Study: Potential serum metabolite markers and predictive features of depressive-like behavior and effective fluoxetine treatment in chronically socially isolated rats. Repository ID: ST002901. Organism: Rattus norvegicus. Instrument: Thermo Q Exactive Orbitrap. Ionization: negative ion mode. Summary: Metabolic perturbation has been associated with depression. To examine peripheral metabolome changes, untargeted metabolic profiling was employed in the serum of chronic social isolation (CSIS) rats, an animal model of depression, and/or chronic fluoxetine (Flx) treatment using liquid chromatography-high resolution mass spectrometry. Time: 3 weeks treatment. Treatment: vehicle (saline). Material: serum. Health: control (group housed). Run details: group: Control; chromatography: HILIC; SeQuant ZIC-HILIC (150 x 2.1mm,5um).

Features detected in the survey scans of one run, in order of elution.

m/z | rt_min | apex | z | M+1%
214.018 | 16.15 | 2.4e4 | - | -
315.966 | 16.15 | 2.4e4 | - | -
517.176 | 16.15 | 2.4e4 | - | -
268.055 | 16.15 | 2.4e4 | - | -
192.037 | 16.15 | 2.3e4 | - | -
127.053 | 16.15 | 1.8e4 | - | -
82.946 | 16.15 | 1.8e4 | - | -
61.987 | 16.15 | 1.8e4 | - | -
389.073 | 16.15 | 1.5e4 | - | -
199.051 | 16.15 | 1.3e4 | - | -
164.892 | 16.15 | 1.3e4 | - | -
568.362 | 16.15 | 1.2e4 | - | -
129.937 | 16.15 | 1.1e4 | - | -
135.046 | 16.15 | 9.6e3 | - | -
134.037 | 16.15 | 8.2e3 | - | -
75.009 | 16.21 | 4.4e5 | - | -
290.037 | 16.21 | 2.5e4 | - | -
89.042 | 16.21 | 1.8e4 | - | -
72.009 | 16.21 | 1.7e4 | - | -
135.029 | 16.21 | 1.5e4 | - | -
112.017 | 16.21 | 1.3e4 | - | -
118.006 | 16.21 | 9.9e3 | - | -
239.040 | 16.26 | 1.0e5 | - | -
316.115 | 16.26 | 2.4e4 | - | -
243.958 | 16.26 | 1.9e4 | - | -
334.125 | 16.26 | 1.1e4 | - | -
153.032 | 16.26 | 9.4e3 | - | -
96.961 | 16.32 | 3.1e5 | - | -
146.967 | 16.32 | 1.1e5 | - | -
266.076 | 16.32 | 5.5e4 | - | -
260.125 | 16.32 | 3.6e4 | - | -
248.051 | 16.32 | 1.8e4 | - | -
275.087 | 16.32 | 8.0e3 | - | -
174.003 | 16.37 | 1.8e5 | - | -
159.115 | 16.37 | 7.2e4 | - | -
134.866 | 16.37 | 5.0e4 | - | -
89.008 | 16.37 | 1.7e4 | - | -
201.039 | 16.42 | 2.7e5 | 1 | 7
89.002 | 16.42 | 9.0e4 | - | -
89.034 | 16.42 | 6.3e4 | - | -
521.327 | 16.48 | 5.5e5 | - | -
263.136 | 16.48 | 3.2e5 | - | -
369.198 | 16.48 | 2.4e5 | - | -
357.224 | 16.48 | 2.2e5 | - | -
132.081 | 16.48 | 1.9e5 | - | -
319.034 | 16.48 | 1.6e5 | - | -
182.110 | 16.48 | 1.5e5 | - | -
437.247 | 16.48 | 1.3e5 | - | -
71.014 | 16.48 | 1.3e5 | - | -
273.029 | 16.48 | 1.2e5 | - | -
209.081 | 16.48 | 1.1e5 | - | -
114.057 | 16.48 | 1.1e5 | - | -
229.118 | 16.48 | 6.7e4 | - | -
285.118 | 16.48 | 6.3e4 | - | -
383.193 | 16.48 | 6.3e4 | - | -
447.141 | 16.48 | 5.3e4 | - | -
584.323 | 16.48 | 4.9e4 | - | -
251.100 | 16.48 | 4.9e4 | - | -
182.116 | 16.48 | 4.7e4 | - | -
557.304 | 16.48 | 4.6e4 | - | -
236.100 | 16.48 | 4.3e4 | - | -
211.079 | 16.48 | 3.9e4 | - | -
287.085 | 16.48 | 3.2e4 | - | -
126.032 | 16.48 | 2.9e4 | - | -
151.041 | 16.48 | 2.9e4 | - | -
100.005 | 16.48 | 2.1e4 | - | -
89.010 | 16.48 | 1.6e4 | - | -
309.079 | 16.48 | 1.5e4 | - | -
121.072 | 16.48 | 1.2e4 | - | -
173.111 | 16.53 | 2.9e5 | - | -
128.037 | 16.53 | 1.6e5 | 1 | 8
173.118 | 16.53 | 6.8e4 | - | -
303.062 | 16.53 | 2.5e4 | - | -
102.021 | 16.53 | 2.0e4 | - | -
194.104 | 16.53 | 1.9e4 | - | -
185.119 | 16.53 | 1.7e4 | - | -
157.052 | 16.53 | 1.6e4 | - | -
149.025 | 16.53 | 1.6e4 | - | -
265.148 | 16.53 | 1.2e4 | - | -
118.017 | 16.53 | 1.2e4 | - | -
202.120 | 16.59 | 3.0e5 | - | -
342.189 | 16.59 | 9.2e4 | - | -
280.091 | 16.59 | 8.4e4 | - | -
89.048 | 16.59 | 6.8e4 | - | -
348.141 | 16.59 | 4.7e4 | - | -
122.001 | 16.59 | 1.5e4 | - | -
121.042 | 16.59 | 1.2e4 | - | -
112.005 | 16.59 | 1.1e4 | - | -
233.155 | 16.59 | 1.0e4 | - | -
146.037 | 16.59 | 8.9e3 | - | -
189.125 | 16.64 | 5.4e5 | - | -
129.057 | 16.64 | 3.9e5 | - | -
236.065 | 16.64 | 1.5e5 | - | -
253.055 | 16.64 | 8.5e4 | - | -
169.076 | 16.64 | 6.7e4 | - | -
151.052 | 16.64 | 5.2e4 | - | -
314.008 | 16.64 | 3.0e4 | - | -
128.054 | 16.64 | 1.1e4 | - | -
335.157 | 16.70 | 5.8e4 | - | -
203.937 | 16.70 | 2.7e4 | - | -
226.037 | 16.70 | 2.0e4 | - | -
174.003 | 16.75 | 2.3e5 | - | -
132.869 | 16.75 | 2.1e5 | - | -
155.875 | 16.75 | 1.1e5 | - | -
89.047 | 16.75 | 8.4e4 | - | -
157.873 | 16.75 | 6.1e4 | - | -
146.984 | 16.75 | 3.6e4 | - | -
262.989 | 16.75 | 2.1e4 | - | -
161.047 | 16.81 | 3.7e5 | - | -
219.135 | 16.81 | 1.6e5 | - | -
149.046 | 16.81 | 5.9e4 | - | -
362.875 | 16.81 | 2.5e4 | - | -
196.055 | 16.81 | 1.3e4 | - | -
580.278 | 16.81 | 1.2e4 | - | -
222.050 | 16.81 | 1.2e4 | - | -
191.929 | 16.81 | 1.1e4 | - | -
196.921 | 16.81 | 1.0e4 | - | -
125.037 | 16.81 | 8.3e3 | - | -
135.031 | 16.87 | 2.8e5 | 1 | 5
128.934 | 16.87 | 2.5e5 | 1 | 5
153.113 | 16.87 | 2.3e5 | - | -
274.177 | 16.87 | 1.5e5 | - | -
129.977 | 16.87 | 1.4e5 | - | -
147.031 | 16.87 | 8.7e4 | - | -
313.186 | 16.87 | 7.4e4 | - | -
277.140 | 16.87 | 6.6e4 | - | -
172.959 | 16.87 | 6.4e4 | - | -
198.024 | 16.87 | 5.6e4 | 1 | 13
146.096 | 16.87 | 5.4e4 | - | -
140.987 | 16.87 | 5.4e4 | - | -
191.104 | 16.87 | 5.3e4 | - | -
89.035 | 16.87 | 4.8e4 | - | -
176.057 | 16.87 | 4.1e4 | - | -
491.228 | 16.87 | 3.4e4 | - | -
154.948 | 16.87 | 3.2e4 | - | -
259.078 | 16.87 | 3.2e4 | - | -
148.992 | 16.87 | 3.0e4 | - | -
248.961 | 16.87 | 2.6e4 | - | -
203.057 | 16.87 | 2.6e4 | - | -
289.033 | 16.87 | 2.5e4 | - | -
349.060 | 16.87 | 1.9e4 | - | -
230.997 | 16.87 | 1.8e4 | - | -
272.968 | 16.87 | 1.5e4 | - | -
164.948 | 16.87 | 1.3e4 | - | -
166.045 | 16.87 | 1.2e4 | - | -
164.036 | 16.87 | 1.2e4 | - | -
236.106 | 16.87 | 1.1e4 | - | -
123.021 | 16.87 | 1.1e4 | - | -
338.197 | 16.87 | 9.4e3 | - | -
214.034 | 16.87 | 8.6e3 | - | -
540.331 | 16.87 | 8.2e3 | - | -
101.025 | 16.92 | 4.5e5 | - | -
291.028 | 16.92 | 4.3e5 | 1 | 7
126.937 | 16.92 | 3.9e5 | - | -
213.086 | 16.92 | 3.2e5 | 1 | 8
307.151 | 16.92 | 2.2e5 | 1 | 16
391.128 | 16.92 | 2.2e5 | 1 | 16
131.073 | 16.92 | 1.4e5 | - | -
332.032 | 16.92 | 1.3e5 | 1 | 17
71.014 | 16.92 | 1.2e5 | - | -
293.176 | 16.92 | 1.1e5 | 1 | 19
133.015 | 16.92 | 8.4e4 | - | -
432.131 | 16.92 | 8.3e4 | 1 | 29
102.958 | 16.92 | 7.2e4 | - | -
281.000 | 16.92 | 6.8e4 | - | -
281.073 | 16.92 | 5.2e4 | - | -
241.086 | 16.92 | 4.7e4 | - | -
325.162 | 16.92 | 4.6e4 | - | -
230.076 | 16.92 | 4.5e4 | - | -
217.120 | 16.92 | 4.2e4 | - | -
459.116 | 16.92 | 3.6e4 | - | -
381.100 | 16.92 | 3.0e4 | - | -
275.056 | 16.92 | 3.0e4 | - | -
257.112 | 16.92 | 2.7e4 | - | -
247.130 | 16.92 | 2.6e4 | - | -
282.997 | 16.92 | 2.4e4 | - | -
286.026 | 16.92 | 2.3e4 | - | -
359.016 | 16.92 | 1.9e4 | - | -
144.031 | 16.92 | 1.8e4 | - | -
201.034 | 16.92 | 1.6e4 | - | -
630.803 | 16.92 | 1.6e4 | 2 | 64
188.057 | 16.92 | 1.4e4 | - | -
171.067 | 16.92 | 1.3e4 | - | -
158.047 | 16.92 | 1.3e4 | - | -
77.015 | 16.92 | 1.2e4 | - | -
221.155 | 16.92 | 1.2e4 | - | -
187.109 | 16.92 | 1.1e4 | - | -
165.057 | 16.92 | 1.1e4 | - | -
166.052 | 16.92 | 1.1e4 | - | -
78.959 | 16.92 | 1.1e4 | - | -
166.015 | 16.92 | 1.0e4 | - | -
363.177 | 16.92 | 1.0e4 | - | -
261.146 | 16.92 | 9.1e3 | - | -
154.052 | 16.92 | 8.5e3 | - | -
173.958 | 16.92 | 8.0e3 | - | -
75.009 | 16.97 | 4.1e5 | - | -
218.964 | 16.97 | 2.8e4 | - | -
104.955 | 16.97 | 2.4e4 | - | -
232.932 | 16.97 | 1.7e4 | - | -
164.073 | 16.97 | 1.5e4 | - | -
